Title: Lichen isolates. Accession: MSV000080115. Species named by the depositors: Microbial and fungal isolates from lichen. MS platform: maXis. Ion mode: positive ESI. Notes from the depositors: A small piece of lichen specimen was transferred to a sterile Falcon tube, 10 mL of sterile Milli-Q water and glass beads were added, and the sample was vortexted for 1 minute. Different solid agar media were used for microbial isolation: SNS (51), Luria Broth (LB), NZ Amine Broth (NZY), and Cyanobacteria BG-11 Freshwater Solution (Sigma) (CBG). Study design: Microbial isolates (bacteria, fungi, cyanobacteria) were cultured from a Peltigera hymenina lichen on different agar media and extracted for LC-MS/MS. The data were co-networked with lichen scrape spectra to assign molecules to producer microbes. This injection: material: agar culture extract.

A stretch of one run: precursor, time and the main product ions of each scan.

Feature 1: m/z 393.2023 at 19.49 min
> 309.212 = 100
> 391.246 = 96
> 132.982 = 83
> 178.077 = 83
> 295.063 = 79
> 309.324 = 79
> 152.160 = 77
> 201.169 = 77
> 233.157 = 77
> 188.029 = 75
> 311.108 = 75
> 317.293 = 75
> 389.131 = 75
> 149.024 = 73
> 217.186 = 73
> 229.196 = 73
> 391.183 = 73
> 391.294 = 69

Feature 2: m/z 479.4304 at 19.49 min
> 479.436 = 100
> 461.431 = 43
> 421.363 = 24
> 477.332 = 23
> 321.325 = 19
> 441.296 = 18
> 463.408 = 14
> 462.425 = 14
> 226.148 = 13
> 412.872 = 13
> 265.087 = 12
> 260.159 = 11
> 477.431 = 11
> 225.146 = 10
> 210.068 = 10
> 371.176 = 10
> 422.369 = 10
> 454.272 = 10
> 424.028 = 9
> 437.141 = 9
> 442.295 = 9
> 125.105 = 8
> 256.257 = 8
> 477.252 = 8
> 237.112 = 8
> 311.245 = 8
> 434.299 = 8
> 255.136 = 8
> 322.337 = 8
> 177.127 = 8
> 372.273 = 8
> 385.801 = 8
> 426.355 = 7
> 393.196 = 6

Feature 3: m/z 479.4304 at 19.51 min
> 479.437 = 100
> 461.428 = 26
> 421.360 = 20
> 462.423 = 18
> 321.324 = 13
> 441.290 = 10
> 278.188 = 10
> 220.100 = 10
> 227.130 = 9
> 355.275 = 8
> 147.122 = 8
> 139.038 = 8
> 221.140 = 7
> 464.412 = 7
> 463.444 = 7
> 261.280 = 7
> 413.098 = 7
> 433.424 = 7
> 284.109 = 7
> 446.239 = 7
> 477.289 = 7
> 163.040 = 7
> 176.889 = 7
> 227.091 = 7
> 269.869 = 7
> 322.327 = 7
> 374.315 = 7
> 424.372 = 7
> 256.811 = 6
> 410.965 = 6
> 423.373 = 6
> 225.142 = 6
> 356.236 = 6
> 439.424 = 6
> 145.099 = 6
> 477.408 = 6

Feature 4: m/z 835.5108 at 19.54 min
> 173.077 = 100
> 831.752 = 14
> 113.074 = 12
> 559.464 = 11
> 270.000 = 11
> 174.093 = 10
> 254.851 = 10
> 575.524 = 10
> 171.144 = 10
> 483.259 = 10
> 129.981 = 9
> 151.157 = 9
> 294.205 = 9
> 361.053 = 9
> 506.332 = 9
> 120.113 = 9
> 72.919 = 9
> 190.934 = 9
> 217.110 = 9
> 275.999 = 9
> 358.162 = 9
> 677.004 = 9
> 832.459 = 9
> 307.217 = 9
> 456.315 = 8
> 560.406 = 8
> 633.348 = 8
> 678.325 = 8
> 686.457 = 8
> 740.658 = 8
> 808.151 = 8
> 831.470 = 8
> 175.123 = 8
> 277.141 = 8
> 496.142 = 8
> 237.202 = 8

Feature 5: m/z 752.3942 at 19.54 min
> 709.374 = 100
> 711.379 = 57
> 712.383 = 47
> 710.380 = 35
> 749.540 = 15
> 217.103 = 14
> 750.486 = 13
> 748.462 = 11
> 447.291 = 10
> 559.347 = 10
> 197.978 = 10
> 468.005 = 10
> 631.431 = 9
> 294.943 = 9
> 600.519 = 9
> 714.364 = 9
> 146.101 = 9
> 309.198 = 9
> 337.236 = 9
> 438.245 = 9
> 749.994 = 9
> 138.096 = 9
> 695.336 = 9
> 259.113 = 8
> 750.424 = 8
> 243.177 = 8
> 226.947 = 8
> 599.135 = 8
> 150.129 = 8
> 317.201 = 8
> 697.484 = 8
> 728.456 = 8
> 749.694 = 8
> 308.289 = 7
> 598.511 = 7
> 655.313 = 7

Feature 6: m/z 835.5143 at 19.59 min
> 173.079 = 100
> 174.084 = 21
> 833.618 = 12
> 833.720 = 12
> 832.567 = 12
> 792.990 = 11
> 686.436 = 11
> 833.779 = 10
> 273.185 = 10
> 52.931 = 10
> 153.933 = 9
> 171.064 = 9
> 172.146 = 9
> 401.925 = 9
> 329.665 = 9
> 358.267 = 9
> 174.181 = 8
> 331.315 = 8
> 171.183 = 8
> 294.936 = 8
> 537.399 = 8
> 543.493 = 8
> 583.386 = 8
> 669.489 = 8
> 831.332 = 8
> 575.466 = 8
> 215.074 = 8
> 507.300 = 8
> 833.078 = 8
> 171.150 = 8
> 374.015 = 8
> 413.236 = 8
> 444.345 = 8
> 832.781 = 8
> 402.008 = 7
> 582.477 = 7

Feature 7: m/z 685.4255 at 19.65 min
> 685.435 = 100
> 214.155 = 2
> 683.441 = 1
> 647.453 = 1
> 255.178 = 1
> 273.175 = 1
> 322.706 = 1
> 475.284 = 1
> 474.959 = 1
> 243.177 = 1
> 683.046 = 1
> 157.118 = 1
> 642.362 = 1
> 173.124 = 1
> 429.526 = 1
> 448.952 = 1
> 664.449 = 1
> 225.041 = 1
> 281.188 = 1
> 404.239 = 1
> 681.912 = 1
> 353.260 = 1
> 628.519 = 1
> 662.043 = 1
> 158.047 = 1
> 399.753 = 1
> 590.697 = 1
> 617.421 = 1
> 645.266 = 1
> 683.915 = 1
> 215.144 = 1
> 683.512 = 1

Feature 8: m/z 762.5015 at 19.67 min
> 762.508 = 100
> 586.478 = 55
> 663.444 = 18
> 587.479 = 15
> 588.485 = 13
> 214.155 = 12
> 759.498 = 11
> 551.312 = 10
> 719.262 = 10
> 370.268 = 9
> 220.174 = 9
> 378.227 = 9
> 568.014 = 9
> 496.258 = 8
> 175.110 = 8
> 583.617 = 8
> 415.290 = 8
> 479.355 = 8
> 197.091 = 8
> 529.556 = 8
> 744.705 = 8
> 258.246 = 8
> 538.983 = 8
> 568.488 = 8
> 731.037 = 8
> 759.646 = 8
> 336.217 = 8
> 627.471 = 8
> 68.042 = 7
> 505.353 = 7
> 552.327 = 7
> 759.556 = 7
> 165.167 = 7
> 281.101 = 7
> 329.242 = 7
> 589.493 = 7

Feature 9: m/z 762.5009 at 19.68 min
> 762.510 = 100
> 586.474 = 29
> 587.481 = 15
> 758.480 = 12
> 759.486 = 11
> 760.491 = 11
> 297.279 = 9
> 588.494 = 9
> 495.337 = 9
> 370.709 = 8
> 109.098 = 8
> 551.314 = 8
> 379.292 = 8
> 177.165 = 8
> 523.296 = 8
> 552.341 = 8
> 497.283 = 8
> 263.156 = 8
> 461.979 = 8
> 685.430 = 7
> 175.133 = 7
> 464.812 = 7
> 555.620 = 7
> 135.992 = 7
> 237.140 = 7
> 418.326 = 7
> 760.613 = 7
> 495.194 = 7
> 292.008 = 7
> 479.887 = 7
> 515.439 = 7
> 716.478 = 7
> 434.362 = 7
> 379.122 = 6
> 742.648 = 6
> 351.231 = 6

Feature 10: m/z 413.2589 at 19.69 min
> 413.261 = 100
> 301.133 = 16
> 411.299 = 14
> 317.162 = 12
> 314.291 = 11
> 136.108 = 11
> 225.038 = 9
> 330.241 = 9
> 217.102 = 9
> 366.357 = 9
> 97.049 = 8
> 411.215 = 8
> 213.166 = 8
> 302.145 = 8
> 371.165 = 8
> 88.002 = 8
> 397.413 = 8
> 227.223 = 7
> 271.245 = 7
> 409.180 = 7
> 411.347 = 6
> 372.160 = 5

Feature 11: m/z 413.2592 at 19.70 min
> 413.265 = 100
> 301.135 = 13
> 231.186 = 9
> 189.013 = 9
> 135.056 = 8
> 411.341 = 8
> 209.071 = 8
> 171.012 = 7
> 180.949 = 7
> 355.005 = 7
> 371.163 = 7
> 197.125 = 6
> 191.110 = 6
> 315.159 = 6
> 396.417 = 6
> 233.793 = 6
> 143.063 = 6
> 343.139 = 6
> 411.304 = 6
> 173.074 = 5
> 296.213 = 5
> 345.233 = 5
> 59.945 = 5
> 83.865 = 5
> 226.953 = 5
> 303.131 = 5
> 371.222 = 5
> 372.172 = 4

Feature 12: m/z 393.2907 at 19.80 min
> 393.296 = 100
> 149.020 = 2
> 281.174 = 1
> 226.950 = 1
> 150.027 = 1
> 248.218 = 1
> 390.841 = 1
> 214.213 = 1
> 191.779 = 1
> 345.332 = 1
> 358.949 = 1
> 391.194 = 1
> 166.980 = 1
> 308.005 = 1
> 323.818 = 1
> 84.084 = 1
> 346.268 = 1
> 161.016 = 1
> 352.403 = 1
> 169.041 = 1
> 264.889 = 1
> 303.131 = 1
> 194.120 = 1
> 205.075 = 1
> 229.238 = 1
> 368.011 = 1
> 281.261 = 1
> 323.095 = 1
> 337.144 = 1

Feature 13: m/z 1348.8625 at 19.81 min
> 685.434 = 100
> 686.437 = 29
> 1247.079 = 11
> 685.262 = 10
> 687.440 = 9
> 685.002 = 9
> 688.446 = 9
> 1122.166 = 8
> 473.121 = 8
> 810.313 = 8
> 265.973 = 8
> 393.264 = 8
> 484.514 = 8
> 430.912 = 7
> 668.701 = 7
> 907.420 = 7
> 515.890 = 7
> 738.914 = 7
> 153.005 = 7
> 643.466 = 7
> 686.519 = 7
> 1333.194 = 7
> 393.300 = 7
> 562.438 = 7
> 691.487 = 7
> 780.523 = 7
> 862.459 = 7
> 762.505 = 6
> 687.394 = 5

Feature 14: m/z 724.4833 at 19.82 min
> 685.434 = 100
> 686.437 = 45
> 687.434 = 19
> 724.491 = 12
> 663.451 = 10
> 549.466 = 8
> 548.460 = 7
> 495.265 = 6
> 552.495 = 5
> 551.328 = 4
> 664.453 = 4
> 721.489 = 4
> 440.195 = 4
> 722.489 = 3
> 534.481 = 3
> 226.944 = 3

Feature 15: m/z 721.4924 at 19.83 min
> 685.437 = 100
> 719.464 = 14
> 663.463 = 13
> 686.422 = 13
> 548.459 = 12
> 495.264 = 11
> 226.950 = 8
> 590.464 = 7
> 551.310 = 7
> 496.268 = 7
> 418.956 = 6
> 135.035 = 6
> 297.869 = 6
> 664.454 = 6
> 264.938 = 5
> 717.603 = 5
> 278.919 = 5
> 716.828 = 5
> 439.200 = 5
> 495.346 = 5
> 302.210 = 5
> 323.098 = 5
> 497.285 = 5
> 123.041 = 5
> 137.136 = 5
> 611.828 = 5
> 149.123 = 4
> 301.135 = 4
> 416.487 = 4
> 607.425 = 4
> 332.801 = 4
> 109.111 = 4
> 378.904 = 4
> 440.196 = 4
> 455.307 = 4
> 549.449 = 4

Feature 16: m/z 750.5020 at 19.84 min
> 750.510 = 100
> 685.427 = 31
> 574.473 = 29
> 575.485 = 12
> 746.481 = 12
> 226.954 = 11
> 747.483 = 11
> 709.372 = 11
> 686.442 = 9
> 748.500 = 7
> 711.388 = 7
> 158.967 = 6
> 616.491 = 6
> 711.434 = 5
> 418.440 = 5
> 281.716 = 5
> 338.150 = 5
> 544.050 = 5
> 558.876 = 5
> 129.988 = 5
> 136.101 = 5
> 686.937 = 5
> 470.182 = 5
> 712.390 = 5
> 437.687 = 5
> 447.910 = 5
> 687.425 = 5
> 747.627 = 5
> 325.062 = 5
> 548.987 = 5
> 616.802 = 5
> 294.923 = 4
> 460.240 = 4
> 567.895 = 4
> 584.314 = 4
> 645.493 = 4

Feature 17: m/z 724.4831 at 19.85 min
> 685.433 = 100
> 686.439 = 57
> 687.443 = 15
> 552.493 = 10
> 495.254 = 9
> 721.492 = 7
> 551.313 = 7
> 548.467 = 7
> 226.949 = 5
> 534.480 = 5
> 722.476 = 5
> 664.457 = 5
> 380.315 = 4
> 278.960 = 4
> 553.501 = 4
> 296.290 = 4
> 703.452 = 4
> 385.167 = 3
> 276.283 = 3
> 657.416 = 3
> 685.649 = 3
> 541.268 = 3
> 686.519 = 3
> 329.240 = 3
> 548.520 = 3
> 663.446 = 3
> 479.211 = 3
> 685.204 = 3

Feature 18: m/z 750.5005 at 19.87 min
> 750.511 = 100
> 574.477 = 30
> 685.437 = 21
> 709.366 = 12
> 686.445 = 12
> 226.955 = 10
> 575.485 = 9
> 711.375 = 9
> 710.373 = 9
> 747.481 = 8
> 746.465 = 7
> 746.480 = 7
> 616.475 = 6
> 173.124 = 6
> 748.537 = 6
> 545.151 = 5
> 155.959 = 5
> 213.820 = 5
> 299.280 = 5
> 455.193 = 5
> 158.961 = 5
> 744.911 = 5
> 613.504 = 5
> 647.785 = 5
> 748.582 = 5
> 198.984 = 5
> 300.949 = 5
> 687.459 = 5
> 747.641 = 5
> 196.064 = 4
> 388.856 = 4
> 557.465 = 4
> 615.379 = 4
> 373.169 = 4
> 657.742 = 4
> 502.984 = 4

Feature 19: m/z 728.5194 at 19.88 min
> 685.435 = 100
> 686.436 = 65
> 552.499 = 30
> 687.441 = 26
> 534.489 = 19
> 553.505 = 15
> 725.494 = 10
> 728.530 = 8
> 226.952 = 8
> 549.477 = 7
> 535.492 = 6
> 296.291 = 6
> 310.304 = 6
> 710.514 = 6
> 554.490 = 6
> 548.466 = 5
> 278.281 = 5
> 688.443 = 5
> 469.953 = 4
> 724.477 = 4
> 520.893 = 4
> 726.494 = 4
> 335.192 = 4
> 668.738 = 4
> 685.300 = 4
> 149.128 = 4
> 564.967 = 4
> 683.097 = 4
> 231.207 = 4
> 619.483 = 4
> 208.214 = 4
> 265.949 = 4
> 297.300 = 3
> 475.011 = 3
> 684.674 = 3
> 243.211 = 3

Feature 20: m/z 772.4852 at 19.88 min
> 772.488 = 100
> 226.947 = 33
> 362.924 = 23
> 498.895 = 23
> 158.960 = 20
> 712.465 = 19
> 358.271 = 18
> 294.935 = 13
> 430.918 = 13
> 634.878 = 12
> 702.873 = 12
> 738.022 = 12
> 679.493 = 11
> 768.520 = 11
> 576.613 = 11
> 770.883 = 11
> 160.988 = 10
> 365.207 = 10
> 755.476 = 10
> 326.201 = 10
> 737.984 = 10
> 597.455 = 9
> 125.132 = 9
> 337.141 = 9
> 568.307 = 9
> 704.841 = 9
> 727.355 = 9
> 190.931 = 9
> 431.911 = 9
> 483.289 = 9
> 639.403 = 9
> 688.853 = 9
> 178.995 = 8
> 238.924 = 8
> 312.187 = 8
> 373.296 = 8

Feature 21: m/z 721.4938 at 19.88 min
> 685.433 = 100
> 721.496 = 28
> 663.458 = 13
> 548.464 = 13
> 664.458 = 12
> 226.948 = 11
> 495.260 = 11
> 549.451 = 10
> 265.962 = 10
> 719.455 = 9
> 497.268 = 7
> 652.124 = 7
> 326.902 = 7
> 608.358 = 7
> 430.991 = 7
> 587.547 = 7
> 206.117 = 7
> 333.230 = 7
> 147.002 = 6
> 545.704 = 6
> 179.149 = 6
> 439.202 = 6
> 96.085 = 6
> 109.100 = 6
> 120.959 = 6
> 362.905 = 6
> 200.072 = 6
> 656.625 = 6
> 224.981 = 6
> 365.895 = 6
> 540.323 = 6
> 220.996 = 6
> 266.948 = 6
> 524.416 = 6
> 551.332 = 6
> 552.325 = 6

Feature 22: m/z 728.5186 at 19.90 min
> 685.431 = 100
> 686.437 = 73
> 687.438 = 10
> 552.489 = 10
> 278.285 = 9
> 296.292 = 7
> 226.944 = 7
> 724.501 = 7
> 553.505 = 6
> 534.489 = 5
> 725.495 = 4
> 615.828 = 4
> 688.441 = 4
> 726.509 = 4
> 535.490 = 4
> 549.461 = 4
> 668.819 = 4
> 311.350 = 4
> 516.437 = 4
> 294.283 = 3
> 440.125 = 3
> 109.102 = 3
> 428.919 = 3
> 434.894 = 3
> 536.572 = 3
> 157.065 = 3
> 574.358 = 3
> 678.785 = 3
> 243.940 = 3
> 666.828 = 3
> 684.637 = 3
> 684.715 = 3
> 710.510 = 3
> 257.089 = 3
> 338.291 = 3
> 366.344 = 3

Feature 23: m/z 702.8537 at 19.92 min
> 226.950 = 100
> 158.963 = 79
> 430.914 = 70
> 362.922 = 30
> 498.894 = 26
> 431.922 = 24
> 566.885 = 22
> 631.543 = 14
> 227.960 = 14
> 526.482 = 12
> 498.815 = 12
> 527.472 = 12
> 252.274 = 11
> 634.875 = 10
> 422.898 = 10
> 467.950 = 10
> 583.887 = 10
> 671.361 = 10
> 700.494 = 10
> 402.308 = 10
> 176.030 = 9
> 527.538 = 9
> 368.077 = 9
> 420.903 = 9
> 427.129 = 8
> 699.465 = 8
> 662.822 = 8
> 197.972 = 8
> 525.844 = 8
> 253.287 = 8
> 270.279 = 8
> 335.327 = 8
> 360.143 = 8
> 373.165 = 8
> 508.472 = 8

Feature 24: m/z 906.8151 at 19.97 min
> 226.951 = 100
> 770.848 = 40
> 430.916 = 23
> 772.498 = 23
> 362.925 = 22
> 566.879 = 22
> 158.963 = 21
> 702.862 = 17
> 634.878 = 15
> 498.900 = 13
> 767.837 = 9
> 651.068 = 9
> 294.938 = 8
> 704.876 = 8
> 362.974 = 8
> 543.939 = 8
> 353.335 = 7
> 83.053 = 7
> 770.254 = 7
> 774.489 = 7
> 838.825 = 7
> 250.175 = 7
> 431.939 = 7
> 729.144 = 7
> 228.956 = 6
> 415.477 = 6
> 178.963 = 6
> 306.046 = 6
> 319.859 = 6
> 363.938 = 6
> 685.454 = 6
> 872.815 = 6
> 108.980 = 6
> 768.775 = 6
> 46.941 = 6
> 219.906 = 6

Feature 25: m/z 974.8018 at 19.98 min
> 226.950 = 100
> 430.916 = 32
> 362.927 = 29
> 702.864 = 28
> 294.935 = 25
> 838.844 = 22
> 770.863 = 16
> 634.883 = 16
> 772.512 = 14
> 685.431 = 13
> 906.835 = 12
> 566.884 = 12
> 227.956 = 12
> 773.506 = 11
> 228.959 = 11
> 226.774 = 10
> 703.879 = 10
> 358.799 = 9
> 698.531 = 8
> 772.799 = 8
> 430.306 = 8
> 308.156 = 8
> 424.193 = 8
> 671.650 = 7
> 941.853 = 7
> 287.873 = 7
> 365.953 = 7
> 405.124 = 7
> 897.753 = 7
> 488.841 = 7
> 834.855 = 7
> 325.285 = 7
> 367.188 = 7
> 391.172 = 7
> 329.243 = 6
> 573.516 = 6

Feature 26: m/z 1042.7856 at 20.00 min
> 226.949 = 100
> 362.926 = 40
> 685.432 = 33
> 430.911 = 29
> 770.847 = 22
> 158.963 = 21
> 498.899 = 17
> 363.932 = 16
> 974.812 = 15
> 771.847 = 13
> 838.840 = 13
> 906.825 = 13
> 431.919 = 12
> 443.104 = 11
> 495.131 = 10
> 294.938 = 10
> 770.762 = 10
> 773.502 = 10
> 295.932 = 9
> 227.959 = 9
> 687.425 = 9
> 135.899 = 8
> 326.054 = 8
> 189.926 = 8
> 763.443 = 8
> 1008.378 = 8
> 430.157 = 7
> 200.946 = 7
> 294.974 = 7
> 317.059 = 7
> 453.183 = 7
> 559.271 = 7
> 978.274 = 7
> 1020.645 = 7
> 623.528 = 7
> 719.858 = 7
